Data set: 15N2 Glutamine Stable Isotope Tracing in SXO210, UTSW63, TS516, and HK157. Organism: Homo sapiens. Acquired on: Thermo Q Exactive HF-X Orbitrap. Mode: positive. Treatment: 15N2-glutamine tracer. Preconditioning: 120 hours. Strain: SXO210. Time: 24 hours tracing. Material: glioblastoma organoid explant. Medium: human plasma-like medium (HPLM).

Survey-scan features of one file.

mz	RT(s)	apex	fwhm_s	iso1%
372.103	595	4.5e4	6	-
281.050	595	3.3e4	48	-
139.123	597	9.9e4	8	-
159.112	597	5.4e4	14	-
225.207	598	8.7e4	15	-
121.065	598	4.0e4	10	-
176.875	598	3.4e4	26	-
433.329	598	3.3e4	16	-
149.023	599	6.3e5	69	-
181.028	599	5.4e5	30	-
165.131	599	7.9e4	7	-
284.221	599	3.7e4	28	-
200.175	600	3.4e4	16	-
150.116	600	3.4e4	14	-
102.091	601	1.8e5	41	-
155.154	601	3.6e4	34	-
122.089	601	3.3e4	30	-
122.084	602	1.2e5	12	-
128.081	602	6.3e4	16	-
212.001	602	3.3e4	27	-
390.876	604	3.5e4	20	-
114.091	606	6.7e5	33	-
347.333	606	3.4e4	19	-
153.063	606	3.3e4	27	-
147.076	607	5.1e4	17	-
137.071	609	7.2e5	15	-
124.087	609	4.2e5	24	-
136.061	609	2.0e5	82	-
195.122	609	5.3e4	9	-
120.102	609	4.0e4	23	-
233.914	609	3.2e4	35	-
139.111	611	3.2e4	41	-
375.936	612	4.8e4	29	-
137.071	613	6.6e5	12	-
141.065	613	3.3e4	74	-
613.156	614	5.2e4	10	-
144.065	614	3.9e4	9	-
468.853	614	3.9e4	58	-
97.065	616	3.2e4	10	-
420.317	616	3.2e4	65	-
